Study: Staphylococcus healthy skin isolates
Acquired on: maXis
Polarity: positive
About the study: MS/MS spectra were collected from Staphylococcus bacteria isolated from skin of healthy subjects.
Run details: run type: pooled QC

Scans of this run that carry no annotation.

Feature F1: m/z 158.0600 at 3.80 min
strong (>30%): 158.061
medium (5-30%): 90.972 117.954

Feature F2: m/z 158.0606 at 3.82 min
strong (>30%): 158.061
medium (5-30%): 116.969

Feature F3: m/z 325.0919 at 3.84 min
strong (>30%): 325.095
medium (5-30%): 108.049 113.063 156.017 236.821 266.010 297.065 299.062 300.099 307.067

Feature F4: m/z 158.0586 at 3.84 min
strong (>30%): 158.060
medium (5-30%): 103.093

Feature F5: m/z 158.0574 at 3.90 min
strong (>30%): 158.061
medium (5-30%): 130.063 140.048

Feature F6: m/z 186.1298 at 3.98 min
strong (>30%): 163.113 181.124 186.130
medium (5-30%): 83.088 99.063 127.092 162.008 162.099 163.915 164.098

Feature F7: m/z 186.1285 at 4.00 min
strong (>30%): 163.113 164.114 181.126
medium (5-30%): 145.102 146.958 149.124 157.121 161.969 169.951 186.130

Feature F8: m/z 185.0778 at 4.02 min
strong (>30%): 185.078
medium (5-30%): 121.072 145.112 145.996 157.142 161.973 163.114 167.146 180.018 181.124

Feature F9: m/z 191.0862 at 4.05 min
strong (>30%): 191.088
medium (5-30%): 123.966 166.067 189.061
weak (<5%): 169.975

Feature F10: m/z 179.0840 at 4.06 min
strong (>30%): 179.084
medium (5-30%): 178.074 178.102

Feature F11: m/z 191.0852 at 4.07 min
strong (>30%): 191.082
medium (5-30%): 165.069 167.960

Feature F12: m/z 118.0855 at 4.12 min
strong (>30%): 118.086
weak (<5%): 117.068

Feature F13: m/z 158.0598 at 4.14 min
strong (>30%): 158.060
medium (5-30%): 110.061

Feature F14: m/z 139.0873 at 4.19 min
strong (>30%): 139.085
medium (5-30%): 121.075

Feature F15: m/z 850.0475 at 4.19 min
strong (>30%): 808.001 850.055
medium (5-30%): 247.940 320.909 431.956 543.959 675.981 695.980 808.232 809.011

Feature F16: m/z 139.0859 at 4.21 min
strong (>30%): 139.089
medium (5-30%): 91.053 109.079 120.039 121.068 137.073

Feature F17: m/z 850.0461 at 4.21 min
strong (>30%): 808.009 850.043
medium (5-30%): 175.993 219.105 297.940 451.951 543.966 803.185 808.979 809.017

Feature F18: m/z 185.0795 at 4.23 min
strong (>30%): 97.040 114.966 143.996 145.100 161.103 163.084 167.079 171.979 185.081
medium (5-30%): 161.832

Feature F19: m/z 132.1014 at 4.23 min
strong (>30%): 86.095 132.100
medium (5-30%): 87.103 113.962

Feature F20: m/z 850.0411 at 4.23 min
strong (>30%): 807.999 850.032
medium (5-30%): 227.922 259.939 359.941 543.945 583.969 675.972 807.901 809.019

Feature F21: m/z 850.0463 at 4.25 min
strong (>30%): 675.983 807.992 850.038
medium (5-30%): 319.936 328.975 563.906 563.963 659.169 807.920 808.994

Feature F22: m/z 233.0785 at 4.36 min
strong (>30%): 233.077
medium (5-30%): 171.138 208.875 217.109 229.027 229.930

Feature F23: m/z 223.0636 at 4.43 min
strong (>30%): 223.064
medium (5-30%): 103.046 107.040 199.981 210.262

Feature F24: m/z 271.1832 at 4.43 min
strong (>30%): 230.039

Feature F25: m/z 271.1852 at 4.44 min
strong (>30%): 271.188
medium (5-30%): 121.091 189.088 200.948 211.144 213.101 224.908
weak (<5%): 211.132 252.059

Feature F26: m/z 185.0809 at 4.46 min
strong (>30%): 115.072 125.877 127.095 161.973

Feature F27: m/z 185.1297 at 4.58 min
strong (>30%): 112.087 157.117 165.111 167.142 176.003
medium (5-30%): 121.067 161.106

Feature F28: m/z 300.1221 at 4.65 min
strong (>30%): 268.095
medium (5-30%): 212.116 269.098 286.114 288.118 300.120
weak (<5%): 196.111 247.036 283.192 287.113

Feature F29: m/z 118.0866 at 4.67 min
strong (>30%): 118.087
medium (5-30%): 118.037 118.055 118.069

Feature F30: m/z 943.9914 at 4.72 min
strong (>30%): 211.061 227.107 296.911 488.947 537.473 542.806 637.015 643.808 671.775 699.007

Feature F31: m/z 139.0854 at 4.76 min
strong (>30%): 139.086
medium (5-30%): 138.053 138.069

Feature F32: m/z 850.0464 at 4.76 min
strong (>30%): 807.995 809.010
medium (5-30%): 207.116 254.979 299.910 474.936 563.961 655.962 656.000 675.987

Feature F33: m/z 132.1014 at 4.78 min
strong (>30%): 132.102
medium (5-30%): 86.100

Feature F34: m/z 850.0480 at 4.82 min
strong (>30%): 807.991 808.997
medium (5-30%): 246.918 322.121 377.039 563.966 675.873 675.984 809.185 809.993

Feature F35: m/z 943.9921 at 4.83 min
strong (>30%): 943.993
medium (5-30%): 178.873 241.129 287.127 567.825 569.182 617.136 637.847 690.010 734.602

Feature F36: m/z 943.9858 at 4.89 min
strong (>30%): 943.980
medium (5-30%): 186.068 240.895 288.157 315.189 508.970 535.674 576.800 595.212 827.971

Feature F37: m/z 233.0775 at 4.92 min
strong (>30%): 233.081
medium (5-30%): 132.881 174.114 181.045 203.096 210.987

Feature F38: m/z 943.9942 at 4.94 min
strong (>30%): 943.985
medium (5-30%): 130.101 248.806 286.016 297.736 453.968 544.679 601.310 612.706 758.116

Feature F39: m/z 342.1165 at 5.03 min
strong (>30%): 268.097 269.098
medium (5-30%): 184.114 212.107 268.060 270.097 276.085 286.101 323.162 340.133

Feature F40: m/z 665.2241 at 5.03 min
strong (>30%): 352.096
medium (5-30%): 336.119 338.115 351.982 352.025 352.858 353.102 354.075 354.112 378.061

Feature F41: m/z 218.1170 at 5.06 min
strong (>30%): 218.117
medium (5-30%): 172.934 175.986 184.105 190.053 190.082 190.119 196.114 201.127 204.064

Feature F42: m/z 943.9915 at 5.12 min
strong (>30%): 943.993
medium (5-30%): 158.960 334.821 404.130 549.037 571.438 580.662 688.084 751.079 792.702

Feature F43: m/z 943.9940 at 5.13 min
strong (>30%): 944.001
medium (5-30%): 237.108 251.088 319.103 322.862 370.165 470.291 516.847 624.930 730.593

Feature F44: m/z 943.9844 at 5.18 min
strong (>30%): 129.057 943.974
medium (5-30%): 228.144 229.123 277.075 336.129 392.898 463.888 468.042 548.903

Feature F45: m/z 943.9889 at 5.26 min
strong (>30%): 943.991
medium (5-30%): 157.015 264.860 337.128 397.026 491.072 502.911 554.922 577.190 732.858

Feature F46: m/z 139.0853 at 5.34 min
strong (>30%): 139.089
medium (5-30%): 98.979 109.077 120.047 121.073

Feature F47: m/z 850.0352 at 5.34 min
strong (>30%): 808.005 850.047
medium (5-30%): 229.921 583.971 635.945 644.158 675.983 807.881 809.006 809.028

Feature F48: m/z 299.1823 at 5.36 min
strong (>30%): 299.178
medium (5-30%): 107.076 228.959 253.179 257.248 273.091 275.255 281.107 286.061 286.104

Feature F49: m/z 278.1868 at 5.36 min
strong (>30%): 175.132 205.098 231.058 233.146
medium (5-30%): 234.151

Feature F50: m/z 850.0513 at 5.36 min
strong (>30%): 807.998
medium (5-30%): 227.935 275.917 319.930 320.925 675.974 807.907 808.111 808.995 850.053

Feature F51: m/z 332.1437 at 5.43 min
strong (>30%): 149.061
medium (5-30%): 124.086 180.143 214.873 227.159 294.981 295.188 297.069 315.233

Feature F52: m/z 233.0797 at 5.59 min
strong (>30%): 174.993 176.065 188.084 197.109
medium (5-30%): 81.872

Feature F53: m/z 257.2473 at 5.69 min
strong (>30%): 257.247
medium (5-30%): 111.122 126.066 164.922 165.091 197.035 197.123

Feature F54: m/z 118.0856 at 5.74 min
strong (>30%): 118.084
medium (5-30%): 118.017 118.059

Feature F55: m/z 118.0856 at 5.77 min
strong (>30%): 118.084
medium (5-30%): 94.334

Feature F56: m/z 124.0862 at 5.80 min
strong (>30%): 124.088
medium (5-30%): 107.057

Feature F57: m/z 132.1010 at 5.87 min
strong (>30%): 86.095 132.100

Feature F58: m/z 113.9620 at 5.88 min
strong (>30%): 90.947 113.964

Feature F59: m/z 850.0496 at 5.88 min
strong (>30%): 807.995 850.058
medium (5-30%): 245.937 248.924 402.881 411.912 635.970 675.996 807.930 808.985

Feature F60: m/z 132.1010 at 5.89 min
strong (>30%): 86.097 132.101

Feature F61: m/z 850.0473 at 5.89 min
strong (>30%): 807.995 850.045
medium (5-30%): 111.114 166.033 328.961 373.005 386.166 451.948 563.964 809.015

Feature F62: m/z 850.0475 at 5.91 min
strong (>30%): 807.995 850.044
medium (5-30%): 288.009 288.142 319.936 349.974 452.940 608.887 675.973 808.977

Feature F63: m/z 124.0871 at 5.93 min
strong (>30%): 124.087
medium (5-30%): 106.070

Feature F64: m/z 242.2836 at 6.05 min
strong (>30%): 242.281
medium (5-30%): 129.837 195.188 197.017 224.173

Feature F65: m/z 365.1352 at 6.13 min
strong (>30%): 365.133
medium (5-30%): 165.920 299.083 319.182 331.166 343.068 363.150
weak (<5%): 323.300 361.261

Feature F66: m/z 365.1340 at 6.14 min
strong (>30%): 166.922 213.087 230.018 253.098 266.986 287.087 296.948 321.094 331.210 345.197

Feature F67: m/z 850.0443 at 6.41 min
strong (>30%): 807.997
medium (5-30%): 238.943 245.940 320.906 366.263 408.841 421.992 563.955 656.014 785.023

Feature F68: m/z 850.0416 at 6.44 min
strong (>30%): 808.003
medium (5-30%): 253.053 268.923 299.938 317.928 348.961 513.672 695.984 809.033 850.036

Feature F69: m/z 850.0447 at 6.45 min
strong (>30%): 807.993
medium (5-30%): 175.986 210.090 236.940 297.929 564.939 583.960 675.982 809.015 850.037

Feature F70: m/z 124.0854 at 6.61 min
strong (>30%): 124.088
medium (5-30%): 123.072 124.036 124.117

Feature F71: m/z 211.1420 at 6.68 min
strong (>30%): 211.139
medium (5-30%): 139.118 149.057 162.003 168.159 185.165
weak (<5%): 183.146

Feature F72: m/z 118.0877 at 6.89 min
strong (>30%): 118.087
medium (5-30%): 100.959

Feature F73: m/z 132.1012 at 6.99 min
strong (>30%): 132.104
medium (5-30%): 86.092

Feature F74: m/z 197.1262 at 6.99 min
strong (>30%): 197.127
medium (5-30%): 169.127

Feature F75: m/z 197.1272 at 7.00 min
strong (>30%): 197.125
medium (5-30%): 80.948 125.059 167.117 169.091 169.137 178.991 180.064
weak (<5%): 80.931

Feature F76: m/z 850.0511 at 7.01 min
strong (>30%): 299.927 807.996 850.058
medium (5-30%): 232.920 241.022 249.898 342.796 354.046 471.965 808.989

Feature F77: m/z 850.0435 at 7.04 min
strong (>30%): 808.005 808.993
medium (5-30%): 175.990 226.007 281.846 292.035 391.937 655.236 807.774 807.870

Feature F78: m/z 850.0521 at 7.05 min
strong (>30%): 807.995
medium (5-30%): 234.060 253.116 299.923 319.936 359.947 411.980 695.953 695.996 809.996

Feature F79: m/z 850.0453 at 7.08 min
strong (>30%): 227.925 246.917 807.955 808.003 808.967 850.046
medium (5-30%): 236.961 319.926 480.007 546.611

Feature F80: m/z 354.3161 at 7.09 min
strong (>30%): 187.135 313.929 331.303 354.317
medium (5-30%): 147.079 271.995 313.293 331.205 334.310 352.237

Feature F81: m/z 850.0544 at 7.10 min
strong (>30%): 807.999
medium (5-30%): 223.094 244.860 319.936 417.836 499.816 561.977 635.969 807.938 808.946

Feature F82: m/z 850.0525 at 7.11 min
strong (>30%): 808.000 809.003 850.065
medium (5-30%): 319.934 462.010 605.985 635.949 675.943 675.992 696.026

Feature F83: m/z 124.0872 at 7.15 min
strong (>30%): 124.089
medium (5-30%): 124.067

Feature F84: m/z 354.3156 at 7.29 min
strong (>30%): 331.301 332.310 354.320
medium (5-30%): 131.088 176.063 254.131 285.083 301.081 313.277 331.268

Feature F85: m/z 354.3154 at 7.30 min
strong (>30%): 313.294 331.306 332.299 354.312
medium (5-30%): 96.917 97.104 110.103 163.076 309.072 349.321

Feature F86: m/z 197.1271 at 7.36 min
strong (>30%): 197.127
medium (5-30%): 80.946

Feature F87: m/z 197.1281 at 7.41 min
strong (>30%): 197.125
medium (5-30%): 91.053 154.069 169.128 170.127

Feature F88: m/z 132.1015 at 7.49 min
strong (>30%): 132.103
medium (5-30%): 86.092

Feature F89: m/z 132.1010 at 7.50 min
strong (>30%): 86.097 132.102

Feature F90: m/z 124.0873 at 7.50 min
strong (>30%): 124.089
medium (5-30%): 123.097 123.715
weak (<5%): 124.035

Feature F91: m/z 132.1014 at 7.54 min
strong (>30%): 86.099 132.104
medium (5-30%): 104.116 117.964 121.969
weak (<5%): 121.954

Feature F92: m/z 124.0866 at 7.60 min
strong (>30%): 124.086
medium (5-30%): 83.062

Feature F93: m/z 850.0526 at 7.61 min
strong (>30%): 807.993 850.055
medium (5-30%): 177.978 274.939 299.941 434.698 440.718 471.955 539.994 675.993

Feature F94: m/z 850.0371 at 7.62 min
strong (>30%): 808.013 809.016 850.035
medium (5-30%): 235.973 248.022 368.988 431.941 544.931 695.935 696.009

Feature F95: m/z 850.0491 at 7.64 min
strong (>30%): 808.002
medium (5-30%): 230.926 246.916 254.966 257.939 342.929 357.942 469.974 675.984 695.966

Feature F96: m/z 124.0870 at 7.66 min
strong (>30%): 124.085
medium (5-30%): 123.934
weak (<5%): 123.079

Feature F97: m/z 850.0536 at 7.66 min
strong (>30%): 808.009
medium (5-30%): 175.985 236.943 319.945 417.701 428.717 563.936 675.982 809.000 810.017

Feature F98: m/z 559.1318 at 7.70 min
strong (>30%): 559.136
medium (5-30%): 110.072 210.082 270.001 283.044 371.101 372.098 374.108 421.847 516.328

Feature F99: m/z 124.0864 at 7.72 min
strong (>30%): 124.085
medium (5-30%): 123.082 123.097 124.041

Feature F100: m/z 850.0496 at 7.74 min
strong (>30%): 807.997 850.061
medium (5-30%): 301.885 429.085 443.753 497.975 592.012 609.107 675.988 809.021

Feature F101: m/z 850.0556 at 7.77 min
strong (>30%): 676.002 807.957 808.019 809.014 850.049
medium (5-30%): 297.910 319.930 432.911 807.775 808.901

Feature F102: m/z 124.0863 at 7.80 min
strong (>30%): 124.087
medium (5-30%): 123.057 123.094
weak (<5%): 124.435

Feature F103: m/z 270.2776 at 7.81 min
strong (>30%): 270.274
medium (5-30%): 155.070

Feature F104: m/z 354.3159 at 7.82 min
strong (>30%): 331.299 332.295 354.316
medium (5-30%): 82.942 93.040 95.017 97.028 117.079 122.069 313.135

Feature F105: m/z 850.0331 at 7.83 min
strong (>30%): 808.007 809.013 850.040
medium (5-30%): 299.922 320.920 370.983 543.940 675.977 706.974 807.905

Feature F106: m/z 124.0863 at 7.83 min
strong (>30%): 124.087
medium (5-30%): 123.095 123.965 124.041

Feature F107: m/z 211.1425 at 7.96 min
strong (>30%): 170.093

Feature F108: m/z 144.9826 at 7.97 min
strong (>30%): 93.080 121.966 144.980
medium (5-30%): 103.956

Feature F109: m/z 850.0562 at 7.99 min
strong (>30%): 808.002
medium (5-30%): 177.054 236.949 350.983 411.948 499.675 550.648 622.512 695.958 850.065

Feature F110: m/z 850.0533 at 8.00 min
strong (>30%): 807.993 809.019
medium (5-30%): 279.957 337.941 365.904 479.981 563.975 655.929 676.009 808.963

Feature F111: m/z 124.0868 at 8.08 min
strong (>30%): 124.086
medium (5-30%): 124.057

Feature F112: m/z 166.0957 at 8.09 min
strong (>30%): 166.093
medium (5-30%): 125.940 139.125

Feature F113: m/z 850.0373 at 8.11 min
strong (>30%): 807.994 850.032
medium (5-30%): 224.999 243.925 317.931 339.945 488.117 655.949 765.196 809.027

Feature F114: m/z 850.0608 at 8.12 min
strong (>30%): 807.994 809.013
medium (5-30%): 223.936 285.007 289.002 342.930 563.984 655.963 675.968 808.961

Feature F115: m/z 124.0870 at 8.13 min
strong (>30%): 124.086
medium (5-30%): 92.111 116.974
weak (<5%): 106.074

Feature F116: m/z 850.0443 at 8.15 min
strong (>30%): 807.995 809.006 850.037
medium (5-30%): 172.984 307.165 342.931 391.891 521.951 563.954 566.013

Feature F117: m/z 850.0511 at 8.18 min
strong (>30%): 808.003 850.063
medium (5-30%): 235.949 361.791 386.761 675.992 676.996 807.855 807.939 808.991

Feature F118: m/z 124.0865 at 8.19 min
strong (>30%): 124.086
medium (5-30%): 123.068 123.963 124.039
